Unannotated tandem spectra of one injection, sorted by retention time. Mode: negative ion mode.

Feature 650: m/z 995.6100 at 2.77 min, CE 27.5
peak_mz|intensity
91.975|17
196.038|8
279.202|6
279.233|100
476.279|43

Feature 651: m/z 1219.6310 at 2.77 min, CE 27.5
peak_mz|intensity
91.975|83
101.056|13
112.987|100
328.358|15
1085.274|18

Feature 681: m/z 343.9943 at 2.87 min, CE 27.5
peak_mz|intensity
57.961|5
91.975|9
100.987|5
103.922|22
104.929|8
135.831|5
148.116|5
158.964|16
227.984|15
245.995|12
247.869|6
256.015|39
289.724|6
300.005|100
325.996|7
343.996|64

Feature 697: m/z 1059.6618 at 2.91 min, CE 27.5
peak_mz|intensity
77.978|8
91.977|20
137.833|9
255.233|100
279.232|62
330.142|10
480.311|38
504.307|66
719.789|11

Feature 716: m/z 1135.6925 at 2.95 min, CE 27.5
peak_mz|intensity
91.973|6
91.978|7
224.071|6
305.249|100
511.837|4
524.492|4
530.326|64
621.470|4

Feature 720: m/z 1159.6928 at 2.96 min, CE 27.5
peak_mz|intensity
91.977|72
145.819|13
176.204|13
224.071|17
305.249|100
329.249|54
453.788|13
530.326|58
554.325|53
680.086|15
876.012|13
899.816|17

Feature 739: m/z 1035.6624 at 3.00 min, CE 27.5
peak_mz|intensity
255.234|100
480.310|58

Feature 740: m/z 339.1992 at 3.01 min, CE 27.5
peak_mz|intensity
91.974|1
183.012|2
339.200|100

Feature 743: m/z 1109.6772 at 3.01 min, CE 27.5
peak_mz|intensity
91.973|41
91.978|33
99.918|20
134.121|18
255.233|100
305.250|34
329.250|68
369.664|19
480.312|73
530.329|30
554.326|70
1025.829|24

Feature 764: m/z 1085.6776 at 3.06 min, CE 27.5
peak_mz|intensity
224.070|10
242.081|5
255.233|74
305.249|100
480.310|78
530.325|69
530.403|4

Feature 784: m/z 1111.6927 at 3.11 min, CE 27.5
peak_mz|intensity
91.973|18
224.070|6
255.232|6
281.249|100
305.249|66
305.281|7
506.324|35
530.325|49
542.793|5
643.963|5
810.819|6
988.735|5
1094.060|5

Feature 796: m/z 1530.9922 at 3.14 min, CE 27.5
peak_mz|intensity
224.070|6
255.233|69
480.310|100

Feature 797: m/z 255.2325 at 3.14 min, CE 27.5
peak_mz|intensity
91.975|2
255.233|100

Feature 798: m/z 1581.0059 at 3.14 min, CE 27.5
peak_mz|intensity
224.069|6
255.233|57
255.259|6
305.249|44
480.310|100
530.325|44
610.494|4
1426.384|4

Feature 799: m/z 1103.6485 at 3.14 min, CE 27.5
peak_mz|intensity
91.976|11
112.987|100
135.980|4
255.233|20
261.799|4
264.160|4
480.310|17
1038.705|5

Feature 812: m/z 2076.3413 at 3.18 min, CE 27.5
peak_mz|intensity
153.335|16
154.921|13
225.914|21
255.234|62
305.252|26
358.232|22
363.623|21
476.293|23
480.306|100
510.566|21
530.323|23
645.249|23
779.050|28
1010.279|27
1434.122|27

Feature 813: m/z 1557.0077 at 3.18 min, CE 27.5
peak_mz|intensity
224.071|8
255.233|66
281.248|47
480.310|100
506.326|48

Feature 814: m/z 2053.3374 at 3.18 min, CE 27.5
peak_mz|intensity
224.070|4
255.233|45
281.249|23
480.310|100
481.313|17
506.326|40
540.332|5
596.490|4
780.934|5
821.254|4
943.757|5

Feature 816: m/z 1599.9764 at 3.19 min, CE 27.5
peak_mz|intensity
112.987|81
147.647|48
175.518|56
261.490|70
311.450|73
335.311|66
482.969|73
695.166|93
714.345|83
887.417|97
966.690|88
1390.725|100

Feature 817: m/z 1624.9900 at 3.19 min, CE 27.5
peak_mz|intensity
112.987|100
112.993|19
125.016|18
133.518|17
144.539|18
164.280|22
171.079|23
255.233|28
295.798|25
392.275|29
480.311|33
603.521|30
681.266|31
1091.168|41
1100.207|38

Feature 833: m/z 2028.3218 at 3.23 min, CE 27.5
peak_mz|intensity
216.482|61
304.055|61
422.887|66
2019.874|100

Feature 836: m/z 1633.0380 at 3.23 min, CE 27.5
peak_mz|intensity
168.108|12
215.682|14
230.101|13
281.249|99
282.251|20
305.249|56
506.327|100
507.327|28
530.327|44
559.958|18
1004.570|20
1111.690|24
1396.154|22

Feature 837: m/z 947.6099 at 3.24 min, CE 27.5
peak_mz|intensity
91.973|24
91.979|14
118.847|6
121.933|5
255.233|100
307.041|6
362.732|7
452.276|47
662.936|8

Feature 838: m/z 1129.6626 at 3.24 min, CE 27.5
peak_mz|intensity
91.974|73
101.118|8
112.987|100
269.096|11
480.310|12

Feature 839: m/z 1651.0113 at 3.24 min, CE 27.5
peak_mz|intensity
119.246|41
123.058|43
123.314|38
157.682|46
217.737|76
250.624|57
506.324|88
624.805|88
683.559|80
893.982|97
1580.980|100

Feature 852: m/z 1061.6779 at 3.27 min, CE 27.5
peak_mz|intensity
224.070|17
255.233|72
281.249|93
480.310|88
506.325|100

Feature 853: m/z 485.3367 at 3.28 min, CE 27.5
peak_mz|intensity
196.039|8
288.293|100
485.338|7

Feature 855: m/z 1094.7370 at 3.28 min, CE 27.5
peak_mz|intensity
91.977|5
224.070|17
281.217|5
281.249|100
288.293|100
506.326|96
513.369|95

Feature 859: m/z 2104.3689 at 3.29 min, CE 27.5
peak_mz|intensity
153.643|6
191.850|6
199.917|6
249.618|7
255.233|16
281.249|57
480.309|39
506.324|100
992.547|10

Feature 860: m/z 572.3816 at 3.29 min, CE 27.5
peak_mz|intensity
91.976|6
224.071|7
287.287|100
512.363|31

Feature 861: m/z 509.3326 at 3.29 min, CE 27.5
peak_mz|intensity
91.975|8
224.069|8
225.072|6
226.075|8
244.084|4
281.248|65
281.278|5
282.252|100
283.255|77
284.258|74
509.339|15

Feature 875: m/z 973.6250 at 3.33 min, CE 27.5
peak_mz|intensity
68.058|4
91.976|25
100.101|4
185.814|5
196.039|8
255.233|100
281.248|17
338.993|4
452.280|40
789.874|5

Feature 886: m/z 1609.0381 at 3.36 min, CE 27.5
peak_mz|intensity
224.070|5
281.249|68
506.325|100

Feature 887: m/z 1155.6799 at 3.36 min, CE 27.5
peak_mz|intensity
91.977|7
112.987|100
281.249|12
506.326|13

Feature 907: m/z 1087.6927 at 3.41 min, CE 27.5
peak_mz|intensity
91.972|6
91.979|6
224.071|6
281.249|99
506.326|100

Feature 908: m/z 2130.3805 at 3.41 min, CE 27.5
peak_mz|intensity
229.837|27
278.266|26
281.249|63
423.291|27
506.324|100
654.868|28
1169.378|34

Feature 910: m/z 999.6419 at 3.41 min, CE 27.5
peak_mz|intensity
91.973|11
91.979|7
196.040|11
281.249|100
478.294|44
641.995|4

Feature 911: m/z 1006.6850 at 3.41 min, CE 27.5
peak_mz|intensity
84.048|6
90.980|6
91.975|39
190.053|7
196.039|10
281.249|12
288.292|100
485.337|54
642.875|7
652.745|7

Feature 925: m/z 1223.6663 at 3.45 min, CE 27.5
peak_mz|intensity
91.975|43
112.988|100
178.188|19
265.773|20
378.270|19
439.215|23
607.688|21
637.535|25
846.839|23
1118.743|23
1212.585|29

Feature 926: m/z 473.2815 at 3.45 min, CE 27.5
peak_mz|intensity
91.976|34
106.904|5
160.925|5
185.080|6
351.397|6
473.283|100

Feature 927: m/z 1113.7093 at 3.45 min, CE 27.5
peak_mz|intensity
91.977|84
99.061|16
100.022|14
131.895|15
176.084|15
281.248|100
307.263|100
506.327|71
532.340|89

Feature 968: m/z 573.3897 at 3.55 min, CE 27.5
peak_mz|intensity
80.899|6
81.017|5
91.974|12
91.979|8
288.293|100
318.819|7
374.175|7
462.486|6
513.369|33

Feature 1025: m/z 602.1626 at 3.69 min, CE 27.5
peak_mz|intensity
73.921|28
88.950|33
88.996|32
91.974|100
307.979|41
373.201|37
513.117|39
602.166|65

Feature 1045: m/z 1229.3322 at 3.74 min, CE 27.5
peak_mz|intensity
91.977|30
354.790|11
365.936|10
471.093|11
512.166|35
527.190|100
615.167|65
773.629|10
941.260|12

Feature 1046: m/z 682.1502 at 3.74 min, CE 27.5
peak_mz|intensity
71.103|14
91.973|52
125.012|17
225.035|18
268.906|18
435.122|18
452.716|19
489.962|17
511.162|26
535.871|19
624.146|100

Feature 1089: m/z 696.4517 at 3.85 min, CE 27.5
peak_mz|intensity
83.936|11
91.973|16
91.978|27
103.084|12
157.838|13
696.455|100

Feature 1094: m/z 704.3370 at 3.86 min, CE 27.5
peak_mz|intensity
91.973|87
112.987|100
143.084|34
268.052|31
394.878|36
427.138|32
427.665|29
459.032|33
514.503|33
603.435|31

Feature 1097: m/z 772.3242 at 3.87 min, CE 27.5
peak_mz|intensity
91.973|72
91.978|48
112.987|100
124.939|30
199.053|33
556.366|41

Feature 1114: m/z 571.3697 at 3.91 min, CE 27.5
peak_mz|intensity
57.994|9
61.978|9
66.060|12
91.976|33
163.880|9
164.128|12
164.174|11
283.265|42
284.268|100
285.271|64
286.275|46
432.414|14
511.348|18
529.367|15

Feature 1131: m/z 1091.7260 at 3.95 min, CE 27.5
peak_mz|intensity
224.070|7
283.265|99
508.341|100

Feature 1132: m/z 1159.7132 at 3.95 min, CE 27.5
peak_mz|intensity
112.987|100
283.264|14
508.342|18

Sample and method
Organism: Mus musculus
Instrument: Thermo Q Exactive Orbitrap
Study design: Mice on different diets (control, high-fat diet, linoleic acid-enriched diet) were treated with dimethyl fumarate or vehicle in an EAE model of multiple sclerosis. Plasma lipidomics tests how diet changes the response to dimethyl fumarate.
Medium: linoleic acid-enriched diet
Treatment: vehicle
Material: blood plasma
Run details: diet: LA; sample source: Plasma
Study: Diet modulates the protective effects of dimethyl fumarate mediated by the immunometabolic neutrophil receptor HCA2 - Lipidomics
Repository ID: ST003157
